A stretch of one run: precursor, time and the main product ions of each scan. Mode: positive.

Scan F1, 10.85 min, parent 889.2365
mass/charge: 489.0473 431.0837 430.0845 429.0835 415.0312 361.0194 360.0195 359.0212 357.0618 356.0617 355.0613 343.0085 341.0089 301.0495 300.0529 299.0490 284.9994 282.0380 281.0398 266.9859 240.0800 239.0797 225.0257 221.0679 207.0133 167.0351 149.0219 147.0445
Int.: 83 137 260 474 206 146 204 795 129 280 999 104 269 86 101 418 269 91 272 131 130 455 333 328 146 258 182 100

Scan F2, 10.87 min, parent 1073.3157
mass/charge: 503.1028 447.1124 446.1155 445.1144 431.0819 430.0836 429.0829 415.0312 373.0872 372.0940 371.0938 361.0180 360.0203 359.0206 357.0600 356.0625 355.0616 341.0088 301.0495 300.0504 299.0509 297.0716 284.9977 281.0396 239.0805 225.0287 223.0471 167.0348
Int.: 59 45 75 186 79 130 348 53 111 150 462 61 98 332 175 317 999 100 48 60 298 80 113 90 54 51 117 55

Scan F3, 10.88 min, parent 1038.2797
mass/charge: 503.1012 431.0811 430.0820 429.0838 417.0268 416.0311 415.0307 361.0201 360.0194 359.0203 357.0591 356.0620 355.0616 341.0092 301.0473 300.0516 299.0505 295.0919 284.9972 281.0387 240.0805 239.0804 225.0267 221.0687 207.0152 167.0353 149.0232 147.0432
Int.: 100 66 110 257 69 72 230 72 139 385 194 307 999 135 119 183 669 101 109 236 110 549 219 264 61 149 186 85

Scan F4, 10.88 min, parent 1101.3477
mass/charge: 1099.2169 1098.2312 1097.2495 656.1310 655.1292 618.1407 617.1418 616.1394 615.1390 583.1133 582.1132 581.1124 544.1152 543.1179 542.1212 541.1215 507.0929 468.0974 467.0967 431.0856 429.0835 359.0154 357.0587 356.0600 355.0616 299.0521 281.0347 239.0801
Int.: 65 79 107 65 71 64 121 221 440 101 167 234 182 424 504 999 103 139 373 66 110 94 161 120 191 134 62 163

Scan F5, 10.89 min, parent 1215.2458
mass/charge: 1213.2245 1084.2539 1083.2715 1082.2648 1081.2704 1080.2682 1079.2692 1078.2710 1077.2714 616.1413 615.1328 582.1088 581.1201 544.1168 543.1176 542.1204 541.1165
Int.: 23 21 69 129 366 612 866 999 987 45 33 24 36 26 55 39 77

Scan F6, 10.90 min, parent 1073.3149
mass/charge: 503.1028 447.1127 446.1163 445.1142 431.0796 430.0833 429.0832 415.0305 373.0885 372.0938 371.0937 361.0162 360.0204 359.0198 358.0620 357.0596 356.0622 355.0613 341.0084 300.0518 299.0507 297.0704 284.9974 281.0388 266.9849 239.0809 225.0269 223.0479
Int.: 59 44 66 180 91 135 329 54 113 142 443 59 104 321 45 197 345 999 97 86 304 70 115 118 40 58 46 129

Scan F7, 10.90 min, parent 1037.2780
mass/charge: 504.1062 503.1035 430.0843 429.0822 417.0272 416.0312 415.0304 369.1142 361.0190 360.0212 359.0193 357.0591 356.0612 355.0608 341.0089 301.0492 300.0518 299.0504 295.0921 284.9990 282.0393 281.0378 240.0814 239.0799 225.0274 221.0680 167.0354 149.0227
Int.: 54 107 112 269 51 65 231 54 56 104 352 198 335 999 96 86 207 741 78 113 75 257 126 543 222 265 178 180

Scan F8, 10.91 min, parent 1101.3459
mass/charge: 1098.2140 1097.2280 689.1638 655.1324 618.1411 617.1393 616.1391 615.1390 582.1115 581.1133 544.1149 543.1172 542.1205 541.1176 507.0925 468.0969 467.0960 429.0849 359.0202 357.0603 356.0638 355.0595 300.0533 299.0482 239.0798 225.0284 221.0695 211.0023
Int.: 74 72 85 93 74 112 207 350 117 211 125 465 497 999 83 124 264 123 90 139 145 365 83 143 146 148 104 93

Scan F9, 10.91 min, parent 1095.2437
mass/charge: 1095.2358 1093.2426 656.1394 616.1406 615.1395 581.1124 542.1172 541.1196 503.1069 467.0961 430.0855 429.0853 415.0297 360.0187 359.0508 359.0181 357.0599 356.0617 355.0620 299.0494 295.0921 285.0016 281.0345 239.0803 225.0246 221.0669 167.0364 149.0233
Int.: 569 679 90 94 344 271 264 999 156 354 105 279 197 91 118 253 140 243 677 330 133 100 171 305 98 256 164 121

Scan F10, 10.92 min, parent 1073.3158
mass/charge: 503.1056 447.1131 446.1144 445.1151 431.0809 430.0842 429.0833 415.0313 373.0854 372.0938 371.0927 361.0187 360.0212 359.0199 357.0595 356.0618 355.0611 341.0089 301.0485 300.0526 299.0508 297.0701 284.9988 281.0395 239.0799 225.0282 223.0478 149.0233
Int.: 60 46 66 167 79 129 376 61 114 158 434 61 99 344 184 335 999 122 50 79 318 67 104 111 56 62 125 46

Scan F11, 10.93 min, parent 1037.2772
mass/charge: 503.1021 431.0784 430.0838 429.0820 416.0323 415.0307 361.0203 360.0198 359.0202 357.0596 356.0612 355.0612 341.0080 301.0484 300.0507 299.0503 295.0901 284.9976 281.0388 266.9861 240.0811 239.0800 225.0276 221.0678 207.0149 167.0357 149.0229 147.0437
Int.: 122 75 111 301 97 243 75 118 375 164 339 999 159 104 192 674 98 107 248 59 117 491 257 266 68 175 185 68

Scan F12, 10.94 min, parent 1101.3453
mass/charge: 1098.2306 655.1346 617.1345 616.1437 615.1390 583.1088 582.1119 581.1084 544.1162 543.1152 542.1191 541.1198 507.0931 469.0980 468.1044 467.0964 430.0816 429.0871 359.0213 357.0609 356.0624 355.0607 300.0476 299.0481 241.0776 239.0776 225.0264 221.0691
Int.: 62 90 94 171 287 71 126 179 89 300 438 999 87 76 76 307 76 77 86 67 86 268 77 129 70 142 92 90

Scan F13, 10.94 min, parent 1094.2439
mass/charge: 1094.2461 655.1345 616.1381 615.1379 581.1107 542.1169 541.1200 504.1055 467.0954 429.0845 416.0369 415.0270 369.1125 359.0205 357.0593 356.0597 355.0628 301.0509 300.0498 299.0503 295.0918 284.9933 281.0401 239.0773 225.0250 221.0684 167.0366 149.0221
Int.: 979 151 114 314 196 296 926 108 252 294 127 190 115 257 178 291 999 109 174 649 181 103 281 469 197 256 106 116

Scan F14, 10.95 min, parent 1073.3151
mass/charge: 503.1048 447.1108 446.1155 445.1146 431.0824 430.0837 429.0830 415.0288 373.0886 372.0937 371.0934 361.0194 360.0210 359.0201 358.0589 357.0595 356.0621 355.0611 341.0082 300.0508 299.0505 297.0702 284.9974 281.0387 239.0798 225.0279 223.0484 167.0351
Int.: 59 56 68 174 99 127 335 53 111 161 434 58 82 333 45 210 309 999 91 88 300 66 124 99 60 51 126 50

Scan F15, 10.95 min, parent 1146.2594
mass/charge: 1082.2710 1081.2699 1080.2668 1079.2689 1078.2716 1077.2695 690.1616 689.1616 657.1342 656.1324 655.1315 618.1390 617.1400 616.1399 615.1382 583.1107 582.1134 581.1122 544.1183 543.1176 542.1183 541.1185 509.0929 507.0934 469.0941 468.0990 467.0974 211.0042
Int.: 91 221 412 588 708 641 49 46 49 69 134 48 119 210 310 120 148 328 106 314 532 999 43 102 70 98 235 45

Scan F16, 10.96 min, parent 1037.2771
mass/charge: 504.1063 503.1040 430.0837 429.0838 416.0324 415.0302 361.0155 360.0214 359.0189 357.0600 356.0612 355.0612 341.0085 301.0486 300.0513 299.0500 295.0923 284.9967 281.0405 241.0795 240.0803 239.0803 225.0271 222.0689 221.0687 207.0141 167.0352 149.0224
Int.: 74 126 123 346 104 257 79 86 400 200 400 999 122 102 226 695 103 126 184 86 110 529 286 67 279 84 166 176

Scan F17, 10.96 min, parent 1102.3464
mass/charge: 690.1600 689.1606 656.1376 655.1326 618.1408 617.1375 616.1428 615.1401 583.1171 582.1084 581.1121 545.1198 544.1203 543.1222 542.1194 541.1179 507.0925 468.1013 467.0982 429.0804 359.0227 357.0651 356.0607 355.0632 299.0523 239.0778 225.0285 211.0031
Int.: 59 48 60 71 54 92 179 342 61 80 181 49 121 340 509 999 98 135 254 76 48 61 83 81 62 110 47 52

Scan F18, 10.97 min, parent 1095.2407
mass/charge: 1095.2389 1093.2448 690.1632 689.1583 655.1323 617.1398 616.1381 615.1387 582.1097 581.1141 543.1161 542.1185 541.1198 468.1010 467.0993 429.0817 415.0312 360.0216 359.0211 356.0626 355.0580 299.0498 281.0389 239.0790 225.0293 221.0678 211.0039 149.0241
Int.: 811 759 70 66 140 84 87 270 117 200 131 360 999 127 303 95 76 95 181 115 301 221 139 270 76 193 58 95

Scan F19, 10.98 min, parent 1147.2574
mass/charge: 1083.2694 1082.2709 1081.2686 1080.2700 1079.2684 1078.2716 1077.2698 689.1626 657.1315 656.1357 655.1298 618.1364 617.1395 616.1390 615.1386 583.1073 582.1131 581.1114 544.1181 543.1180 542.1207 541.1175 507.0943 469.0981 468.0983 467.0989 433.0703 211.0023
Int.: 50 72 246 389 621 764 673 72 50 62 125 76 193 221 418 111 160 298 114 372 562 999 118 96 154 263 61 49

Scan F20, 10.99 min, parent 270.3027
mass/charge: 270.3026 268.2495 227.2450 226.2355 187.2074 186.2025 184.1908 83.0563
Int.: 999 43 44 245 57 342 33 68

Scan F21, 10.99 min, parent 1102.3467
mass/charge: 1099.2478 1098.2096 691.1664 690.1560 656.1307 655.1310 619.1362 618.1440 617.1345 616.1398 615.1357 608.9821 583.1083 582.1114 581.1126 544.1122 543.1151 542.1157 541.1186 507.0886 469.0993 468.0987 467.0944 433.0701 429.0842 355.0624 239.0778 225.0271
Int.: 73 81 67 71 94 153 64 64 156 180 256 67 78 83 223 107 397 562 999 65 74 127 267 88 62 107 103 75

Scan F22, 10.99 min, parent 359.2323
mass/charge: 359.2312 357.1598
Int.: 999 51

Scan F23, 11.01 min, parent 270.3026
mass/charge: 270.3036 227.2431 226.2354 186.2024 184.1901 148.0668 117.0483 100.0864
Int.: 999 30 158 272 29 25 28 38

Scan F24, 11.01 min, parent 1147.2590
mass/charge: 1083.2599 1082.2715 1081.2627 1080.2677 1079.2708 1078.2717 1077.2736 690.1559 689.1582 656.1374 655.1276 618.1369 617.1341 616.1406 615.1393 584.1093 583.1147 582.1157 581.1138 544.1241 543.1204 542.1205 541.1193 508.0945 507.0885 469.0975 468.0999 467.0988
Int.: 38 56 207 278 457 597 556 41 111 101 90 77 135 109 204 57 113 129 327 62 254 443 999 58 58 59 89 235

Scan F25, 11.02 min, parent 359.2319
mass/charge: 359.2308 357.1936 158.9420 90.9497
Int.: 999 96 44 66

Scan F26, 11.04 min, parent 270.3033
mass/charge: 270.3026 268.2512 254.2383 227.2414 226.2398 186.2039 184.1890 128.1228 111.0898 102.1046 97.0758 85.0731
Int.: 999 50 23 28 86 354 37 22 25 34 48 28

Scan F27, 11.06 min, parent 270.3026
mass/charge: 270.3028 268.2496 230.1224 227.2399 226.2358 186.2012 158.1692 102.0997 71.0549
Int.: 999 84 33 57 129 304 36 37 29

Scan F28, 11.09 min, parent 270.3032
mass/charge: 270.3022 268.2491 254.2353 227.2383 226.2362 187.2070 186.2023 184.1881 158.1685 135.0357 85.0714
Int.: 999 73 28 84 175 33 222 26 36 29 27

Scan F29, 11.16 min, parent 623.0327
mass/charge: 623.0307 621.5287 621.4540 620.5262 619.5337 559.1417 558.0145 541.0026 540.0007 478.9927 477.9846 475.9902 457.9681 455.9864 415.9636 413.9722 393.9635 373.9541 353.9510 352.9440 351.9483 331.9436 310.3350 309.9453 300.3157 287.9362 274.9216 206.9487
Int.: 999 62 333 129 106 70 332 62 701 60 396 140 45 149 80 167 177 50 60 44 77 61 80 44 57 52 55 43

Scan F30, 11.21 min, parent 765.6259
mass/charge: 765.6250 763.6031 763.5258 762.6663 633.1556 402.2999 226.9390 101.0437
Int.: 999 16 12 11 23 11 31 14

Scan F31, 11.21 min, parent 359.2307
mass/charge: 359.2303 357.1948 205.1120 90.9493
Int.: 999 114 55 60

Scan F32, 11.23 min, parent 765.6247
mass/charge: 765.6258 762.7026 700.6500 500.3841 402.2953
Int.: 999 18 26 25 15

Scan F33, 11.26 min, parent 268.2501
mass/charge: 268.2498 226.2360 186.2028 184.1868 142.1331
Int.: 335 999 899 230 153

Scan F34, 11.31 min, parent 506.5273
mass/charge: 506.5275 450.4654 437.1885 422.4274 269.2902 268.2875 257.2545 256.2507 240.2294 239.2232 128.1212 111.0905 109.0747 97.0721 95.0587 83.0573 69.0380
Int.: 999 20 51 31 169 837 24 134 25 61 17 17 29 32 19 20 19

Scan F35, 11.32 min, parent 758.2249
mass/charge: 504.1090 503.1035 431.0806 430.0838 429.0838 417.0309 416.0321 415.0309 361.0168 360.0179 359.0201 356.0629 355.0612 344.9686 341.0081 301.0484 300.0529 299.0508 284.9940 282.0390 281.0386 239.0804 225.0272 221.0686 207.0153 167.0351 149.0231 147.0452
Int.: 170 313 96 152 340 99 120 329 112 131 530 150 458 139 181 156 198 999 91 97 389 345 316 246 94 224 293 95

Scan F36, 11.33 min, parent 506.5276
mass/charge: 506.5261 450.4689 437.1881 270.2964 269.2900 268.2878 257.2530 256.2510 239.2225 123.0949 111.0908 97.0752 83.0565
Int.: 999 18 21 21 156 888 29 170 49 18 19 30 23

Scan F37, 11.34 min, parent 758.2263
mass/charge: 505.1018 504.1034 503.1035 431.0827 430.0858 429.0830 417.0282 416.0296 415.0311 361.0194 360.0229 359.0200 356.0630 355.0612 341.0096 301.0508 300.0490 299.0508 284.9981 282.0402 281.0380 240.0815 239.0808 225.0272 221.0682 167.0354 149.0234 147.0431
Int.: 100 116 285 86 85 251 113 120 322 128 258 522 122 418 228 128 277 999 110 115 438 116 311 263 204 264 284 160

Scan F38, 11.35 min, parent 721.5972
mass/charge: 721.5974 719.6401 719.4891 685.4415 663.4623 655.3030 589.5700 588.5544 587.5480 551.3204 461.4159 460.4023 226.9358
Int.: 999 14 11 35 10 11 11 43 126 12 11 34 13

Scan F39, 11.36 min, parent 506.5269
mass/charge: 506.5272 269.2910 268.2872 257.2538 256.2498 239.2231 109.0749 97.0735 95.0572 83.0565
Int.: 999 165 911 37 174 40 22 57 18 30

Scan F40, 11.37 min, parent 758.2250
mass/charge: 505.1023 504.1053 503.1042 431.0799 430.0839 429.0821 417.0328 416.0306 415.0323 361.0185 360.0204 359.0206 356.0629 355.0630 344.9678 341.0077 301.0490 300.0517 299.0504 282.0408 281.0388 239.0795 226.0283 225.0281 221.0694 167.0357 149.0228 147.0437
Int.: 95 143 251 95 144 359 110 142 406 100 170 570 147 313 150 189 124 263 999 141 451 379 74 250 173 290 212 120

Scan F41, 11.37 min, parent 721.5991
mass/charge: 721.5975 719.6436 685.4440 588.5571 587.5472 460.3912
Int.: 999 40 59 23 120 58

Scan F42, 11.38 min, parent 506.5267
mass/charge: 506.5259 269.2910 268.2869 257.2537 256.2499 239.2233 184.1872 170.1704 111.0900 109.0751 97.0740 95.0584 85.0724 83.0578
Int.: 996 209 999 22 134 47 31 21 27 21 40 25 23 27

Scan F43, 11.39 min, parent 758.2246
mass/charge: 504.1047 503.1032 430.0804 429.0837 417.0298 416.0321 415.0298 361.0177 360.0208 359.0201 357.0614 356.0620 355.0627 344.9657 342.0087 341.0089 301.0498 300.0521 299.0506 282.0399 281.0384 240.0814 239.0800 225.0268 221.0679 167.0357 149.0229 147.0446
Int.: 137 239 101 246 101 138 362 97 150 637 76 140 369 101 72 186 163 234 999 111 436 83 341 252 171 276 204 95

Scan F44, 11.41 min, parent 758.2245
mass/charge: 505.1042 504.1049 503.1031 431.0810 430.0857 429.0818 417.0298 416.0320 415.0311 361.0197 360.0210 359.0204 356.0618 355.0611 344.9675 341.0090 301.0486 300.0510 299.0502 283.0367 282.0403 281.0393 239.0802 225.0275 221.0680 167.0353 149.0226 147.0433
Int.: 101 144 244 89 127 270 95 159 410 98 176 518 131 331 108 200 166 294 999 89 87 423 366 236 191 260 313 132

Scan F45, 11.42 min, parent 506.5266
mass/charge: 506.5272 503.3553 464.4913 437.1908 436.4453 422.4339 394.3917 269.2918 268.2874 256.2502 239.2224 184.1858 142.1369 111.0900 109.0746 97.0736 85.0715 83.0565
Int.: 999 24 32 19 18 17 19 180 817 138 57 19 18 20 22 46 27 21

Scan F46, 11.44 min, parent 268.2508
mass/charge: 268.2523 227.2372 226.2368 186.2034 114.1036 71.0547
Int.: 174 263 999 498 125 122

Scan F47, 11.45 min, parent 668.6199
mass/charge: 668.6176 666.5686 665.6869 665.5659 355.0537 309.2667 226.0285 144.0835
Int.: 999 41 26 100 26 35 23 30

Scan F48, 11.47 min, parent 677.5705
mass/charge: 677.5716 607.3731
Int.: 999 10

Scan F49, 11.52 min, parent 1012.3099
mass/charge: 504.1021 503.1055 446.1184 445.1161 431.0826 430.0865 429.0842 415.0296 373.0878 372.0928 371.0911 361.0140 360.0218 359.0205 357.0618 356.0627 355.0619 341.0071 301.0516 300.0512 299.0505 284.9977 281.0388 239.0741 238.0668 237.0640 225.0270 223.0480
Int.: 80 97 71 181 99 123 499 98 127 182 601 71 155 428 196 410 999 116 73 114 376 148 179 108 150 741 79 125

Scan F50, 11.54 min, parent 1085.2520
mass/charge: 1082.2524 1022.2711 1021.2657 1020.2667 1019.2644 1018.2683 1017.2637 689.1490 617.1398 616.1373 615.1411 597.1317 596.1252 595.1323 543.1149 542.1229 541.1192 524.1077 523.1080 522.1093 521.1070 469.0981 468.1070 467.0962 449.0833 447.0854 373.0688 150.9977
Int.: 31 90 176 429 807 824 999 31 70 90 127 39 58 164 152 241 557 28 115 231 459 38 35 136 61 188 30 30

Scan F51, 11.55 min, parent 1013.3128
mass/charge: 503.1064 446.1176 445.1136 431.0823 430.0834 429.0843 415.0325 373.0913 372.0932 371.0935 361.0184 360.0216 359.0203 357.0586 356.0616 355.0612 341.0070 300.0527 299.0512 297.0713 284.9970 281.0389 239.0746 238.0665 237.0642 225.0289 223.0476 149.0242
Int.: 64 71 164 90 169 358 56 85 127 440 68 138 336 205 329 999 118 77 352 61 124 98 94 118 604 66 140 53

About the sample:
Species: Cyanobacteria
Mass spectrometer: maXis
Sample: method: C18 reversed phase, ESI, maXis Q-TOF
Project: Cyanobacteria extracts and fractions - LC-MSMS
